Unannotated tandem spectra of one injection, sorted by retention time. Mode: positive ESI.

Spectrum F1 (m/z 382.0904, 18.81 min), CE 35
strong (>30%): 253.0503
medium (5-30%): 252.1080 251.0801 211.1192 307.1038 313.9463
weak (<5%): 306.1644 236.0279 177.1214 209.0703 179.1747 210.1238 143.1337 112.1228 364.2319 235.1723 131.0897 289.1072

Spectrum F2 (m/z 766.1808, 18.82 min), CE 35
strong (>30%): 637.3992 653.7505 425.3165 748.4529 692.1236 649.3498 723.7336 433.9599 707.5086 442.8967 423.2905 747.3929 680.2176 432.2349 410.1805 586.6288 617.5143 605.4683 436.1650 360.1696 672.6173 593.1673 604.2421 282.1435 600.4634
medium (5-30%): 673.9858 461.1733 366.1331 578.0829 420.2347 712.3458 678.1446 701.2300 656.5249 749.3397 568.9725

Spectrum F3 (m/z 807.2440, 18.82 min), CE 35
strong (>30%): 789.2435 778.2321 771.3266 762.2202 790.0674 496.9726 451.0378 680.7967 597.0390 335.3918 749.1507 533.9725 627.0657 686.0931 645.2602 371.0068 750.3046 669.4399 557.9194
medium (5-30%): 425.1605 460.9559 365.6539 268.8335 417.1115 757.4846 680.1791 449.4053 361.0484 754.0527 515.0121 433.0932 668.8292 331.9922 759.5421 309.3454 475.0088

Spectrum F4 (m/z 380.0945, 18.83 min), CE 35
strong (>30%): 251.0427
medium (5-30%): 305.0062 208.9449
weak (<5%): 177.0321 233.9910 311.9911 362.0198 112.0426 188.1260

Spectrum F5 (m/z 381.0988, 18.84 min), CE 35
strong (>30%): 252.0480 251.0663
medium (5-30%): 306.0509 209.0260 210.0410 235.0306
weak (<5%): 177.1475 363.0656 305.0550 233.9951 312.8936 178.0585 143.1300 131.0546 311.9851 288.1325 189.0402 147.9804 130.1715

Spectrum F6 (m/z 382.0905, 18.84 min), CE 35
strong (>30%): 253.0340
medium (5-30%): 252.2117 211.0898 251.0569 307.1334
weak (<5%): 177.0718 236.1347 363.9557 179.1400 314.0692 131.0685 210.2203 112.0504 209.0482 150.0732 289.0536 143.1547 365.2075

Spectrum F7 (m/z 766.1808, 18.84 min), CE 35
strong (>30%): 747.4675 752.7829 748.3228 564.3289 729.9119 714.7414 749.0226 643.3754 433.4178 434.0532
medium (5-30%): 535.5518 380.1042 584.0945 725.4477 577.8474 452.1179 568.6783 743.9262 359.2350 342.2125 369.2226 440.4378 653.4021 490.2940 407.2544 712.1814 339.8076 700.1429 416.2794 602.1404 632.3251 623.6065 477.1136 396.3384 505.1545 324.3746

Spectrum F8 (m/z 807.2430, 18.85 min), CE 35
strong (>30%): 789.1407 645.0137 696.2700 433.0596 791.5211
medium (5-30%): 291.1157 763.5749 785.3333 649.7379 418.1446 475.0131 777.9357 468.8740 451.2523 505.2899 775.8907 420.2106 771.2664 626.9867 309.2103 434.1127 420.8281 297.0179 559.1349 614.0703 577.4078 507.4340 471.6980 734.5052 379.2373 665.7855 788.1332 404.1789 570.9957 620.9381 367.3924

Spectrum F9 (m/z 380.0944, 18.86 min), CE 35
strong (>30%): 251.0605
medium (5-30%): 208.9219 305.0850
weak (<5%): 177.1101 233.9319 311.9520 362.0898 112.1028 143.0736 130.9977 287.1247

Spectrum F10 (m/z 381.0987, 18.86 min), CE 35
strong (>30%): 252.0269 251.0702
medium (5-30%): 306.1320 208.9967 209.9952 305.1713
weak (<5%): 234.9936 177.0260 178.0285 233.8271 363.1078 143.1400 312.9952 131.0923 112.0366 288.1147 144.1676 148.0730

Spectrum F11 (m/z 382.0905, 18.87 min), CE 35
strong (>30%): 253.0270
medium (5-30%): 252.1062 251.0705 211.0055 307.0825
weak (<5%): 236.0300 306.1450 177.0624 364.1131 209.1254 210.1861 179.1543 112.0565 313.9073 235.1302 131.1194 189.9744 365.1176

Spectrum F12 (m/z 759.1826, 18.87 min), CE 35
strong (>30%): 380.0053
medium (5-30%): 251.0810
weak (<5%): 741.2025 305.1845

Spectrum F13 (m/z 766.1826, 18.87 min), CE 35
strong (>30%): 433.9147 432.1581 748.3347 408.2557
medium (5-30%): 747.2271 728.2272 632.5275 736.9927 676.2654 644.3520 749.4269 723.6329 585.0681 518.0775 635.7452 379.8577 699.2197 417.3038 456.0171 660.2285 599.2316 507.3698 327.1157 544.3692 620.4018 722.4426 455.3185 630.8090 604.5402 366.3094 582.1312 281.0946 677.1703 307.3737 410.4150 670.9273

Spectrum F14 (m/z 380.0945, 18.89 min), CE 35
strong (>30%): 251.0233
medium (5-30%): 305.0647 209.0075
weak (<5%): 233.9267 177.1615 362.0730 143.1517 131.1163 112.1064 312.0836 188.1142

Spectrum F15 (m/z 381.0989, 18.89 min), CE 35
strong (>30%): 252.0779 251.0126
medium (5-30%): 305.9919 208.9246 209.9518
weak (<5%): 235.0240 176.9836 305.0259 363.0770 233.9848 178.1089 112.0327 143.1565 364.1358 131.1401 144.1009 287.9968 189.0550 148.1594

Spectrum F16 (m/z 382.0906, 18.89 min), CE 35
strong (>30%): 253.0495
medium (5-30%): 252.1528 251.0720 307.1253 211.0230
weak (<5%): 236.0317 177.0296 306.0741 364.1009 208.9382 210.0391 143.1486 179.1330 314.0280 112.0766 131.1086 130.0510 288.7955 150.0574 235.1742

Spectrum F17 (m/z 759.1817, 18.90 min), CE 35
strong (>30%): 380.0390
medium (5-30%): 251.0285
weak (<5%): 305.2059

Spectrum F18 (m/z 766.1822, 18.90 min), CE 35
strong (>30%): 746.5035 603.2719 434.1832 722.8556 604.1288 730.3522 360.0279 566.8024 704.5334 452.1042 600.1998 568.0860 511.1960 344.3133 703.0606 599.2712
medium (5-30%): 732.9218 748.2500 620.3161 464.4410 513.9674 601.1870 451.1901 583.2642 553.6101 337.9636 425.9830 682.1747 573.9604 463.3885 747.6357 259.0378 731.0977 297.0852 581.4764 633.3319

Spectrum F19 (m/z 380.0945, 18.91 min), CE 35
strong (>30%): 251.0054
medium (5-30%): 305.0711 208.9716
weak (<5%): 177.0365 233.9753 143.1512 362.0775 112.1121 131.1183 148.0947 287.0355

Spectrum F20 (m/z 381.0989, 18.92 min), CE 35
strong (>30%): 252.0499 251.0847
medium (5-30%): 306.1130 209.0050 210.0227
weak (<5%): 177.0227 305.1253 234.9637 363.1253 233.9665 178.1585 112.0810 313.1073 148.0446 189.1615 288.0718 143.0704

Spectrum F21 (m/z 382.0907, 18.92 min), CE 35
strong (>30%): 253.0390
medium (5-30%): 252.2206 251.0325 211.0102 307.1133 235.8265
weak (<5%): 306.2317 177.0838 210.1003 364.0507 143.1017 208.9542 131.0297 179.1559 112.0655 289.0915 365.1714 319.1071

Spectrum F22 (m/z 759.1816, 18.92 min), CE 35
strong (>30%): 380.1149
medium (5-30%): 251.0993
weak (<5%): 305.1561

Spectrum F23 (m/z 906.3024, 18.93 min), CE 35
strong (>30%): 380.0338
medium (5-30%): 883.1064 517.7050 856.8419 876.8561 879.0247 859.2391 815.5421 615.3296 808.5005 854.1836 847.6159 835.4896 744.1155 549.2851 443.7458
weak (<5%): 874.2203 885.6152 338.2285 776.6203 645.5429 696.9861 807.7646 708.1691 886.9818 887.8632 368.2446 774.1706 858.3430 747.5698 496.4106 557.4578 325.3506 743.1180 873.0620 869.6750

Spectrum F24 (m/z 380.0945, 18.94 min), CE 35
strong (>30%): 251.0145
medium (5-30%): 209.0359 305.0413
weak (<5%): 233.9898 177.0688 362.0412 143.0868 112.0621 131.1332 148.0833 286.9535

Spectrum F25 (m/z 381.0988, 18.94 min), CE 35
strong (>30%): 252.1130 251.0360
medium (5-30%): 306.0820 209.0025 177.1222 210.0409 234.9239
weak (<5%): 130.9124 363.0530 233.9372 178.1745 287.8434 143.0489 363.8846 305.0124 188.1212 112.1369 312.9881 148.1001

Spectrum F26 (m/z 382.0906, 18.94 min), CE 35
strong (>30%): 253.0031
medium (5-30%): 252.0908 251.1079 307.1160 211.0218 236.0190
weak (<5%): 177.0135 306.2841 112.1246 210.1376 143.1573 179.0572 209.0976 364.2755 289.1264 150.0869 314.0261 234.9974

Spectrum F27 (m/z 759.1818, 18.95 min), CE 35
strong (>30%): 380.0573
medium (5-30%): 251.0480
weak (<5%): 305.0764

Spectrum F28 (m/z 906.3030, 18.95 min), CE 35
strong (>30%): 380.1341 869.9887 883.2776
medium (5-30%): 875.9836 808.5236 525.8558 743.5191 451.3240 605.2972 755.0587 885.4905 832.3723 753.2505 844.3177 890.7079 311.1930 704.0641 888.2717
weak (<5%): 749.1727 887.3130 529.9288 734.5926 746.1553 401.1336 842.0234 720.4678 886.2238 723.0494 635.1064 888.9128 614.6313 341.0093 792.3834 437.2913 318.0555 664.4103

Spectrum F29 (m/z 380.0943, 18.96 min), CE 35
strong (>30%): 251.0709
medium (5-30%): 209.0966 304.9992
weak (<5%): 234.0009 177.1259 362.0479 143.1364 131.0501 112.0708 312.0629 188.1365

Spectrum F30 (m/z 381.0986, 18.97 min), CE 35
strong (>30%): 252.0077 251.0176
medium (5-30%): 306.0439 208.9489 210.0438
weak (<5%): 177.0434 305.1404 235.1046 362.9872 233.9771 178.0839 112.0731 131.1046 313.0818 364.1316 143.1204 144.0755 288.0290

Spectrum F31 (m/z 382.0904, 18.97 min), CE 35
strong (>30%): 253.0069
medium (5-30%): 252.2417 251.0626 307.0340 210.9661
weak (<5%): 236.0414 177.0994 306.1797 179.1190 112.0824 364.0984 131.0404 208.9459 143.1782 209.9739 314.0383 235.1762 149.9297 305.0168 130.1404

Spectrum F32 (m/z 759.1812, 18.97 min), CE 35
strong (>30%): 380.1010
medium (5-30%): 251.1052
weak (<5%): 305.1467 740.5384 710.5074

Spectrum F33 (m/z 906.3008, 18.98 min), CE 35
strong (>30%): 380.0368 815.8739 743.3602 789.0884
medium (5-30%): 878.9351 808.1496 855.0845 887.6910 816.7531 751.2299 773.7354 774.5553 528.9219 319.0824 725.1738 882.6053 358.8588 865.6636 794.1750 861.3077 850.1251 837.2448 281.1714 548.9148 307.0454 474.3766 844.3332 479.2292 888.3681 759.1118 370.1196 638.9871
weak (<5%): 737.0684 729.1746 458.3001 530.8687

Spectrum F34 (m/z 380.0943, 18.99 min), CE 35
strong (>30%): 251.0473
medium (5-30%): 209.0048 305.0400
weak (<5%): 233.9910 177.1230 362.0722 148.0027 312.0141 131.0891 143.1608 112.1087

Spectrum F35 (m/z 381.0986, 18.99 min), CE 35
strong (>30%): 252.0971 251.0042
medium (5-30%): 306.0015 208.9693 210.0685
weak (<5%): 177.0510 235.0973 233.9909 363.1982 178.0862 304.9842 313.0677 288.1680 143.1304 131.1657

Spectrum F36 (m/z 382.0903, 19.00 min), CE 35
strong (>30%): 253.0356 252.1425
medium (5-30%): 251.0661 211.0446 307.1068
weak (<5%): 306.1956 363.9719 209.0123 236.0463 313.9642 177.1553 179.0752 210.0658 143.1722 235.1241 289.1355 131.1470 305.2213 190.1862 234.1156 150.1520 178.1109

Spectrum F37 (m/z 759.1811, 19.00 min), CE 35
strong (>30%): 380.0612
medium (5-30%): 740.8197 251.0519
weak (<5%): 281.1595 304.8515 580.9869 635.1965 403.0997 597.3524 643.4085 620.4565 717.7256 616.5811 504.1349 721.2390 722.7582 414.9951 426.9183 244.3031 661.2551 282.1903 551.1057 742.2983 233.9872 465.0685

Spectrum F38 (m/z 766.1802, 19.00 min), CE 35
strong (>30%): 748.0798 737.2730 434.0300 701.4692 600.1237 747.2184 744.7004 706.1536 603.9793 751.4272
medium (5-30%): 691.8232 718.1954 312.3126 475.1752 527.3307 574.3935 686.4948 522.1425 675.9716 572.1492 750.5242 586.1614 613.2556 392.2509 749.6595 553.1124 729.6957 417.7901 722.7205 645.2712 456.5205 380.1538 534.3708 583.8407 602.0312 570.2387

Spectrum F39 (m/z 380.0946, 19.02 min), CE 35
strong (>30%): 251.0206
medium (5-30%): 208.9617 305.0544
weak (<5%): 177.1191 312.0560 233.9044 362.1162 187.9843 148.0590 131.1175

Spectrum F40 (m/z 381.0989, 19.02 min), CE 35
strong (>30%): 252.0198 251.0263
medium (5-30%): 306.0723 208.9537 209.9644 313.0449
weak (<5%): 305.2253 176.9934 235.0671 363.0023 233.8852 178.1642 312.0065 131.1660 112.0640 143.0122 364.0050 189.1305 288.0475 144.0251

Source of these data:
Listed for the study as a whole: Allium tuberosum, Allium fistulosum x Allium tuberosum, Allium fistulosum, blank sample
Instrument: LTQ-FT (Thermo Fisher Scientific)
Sample: organism: Allium tuberosum; cultivar: Kinumidori; tissue: leaf
Study: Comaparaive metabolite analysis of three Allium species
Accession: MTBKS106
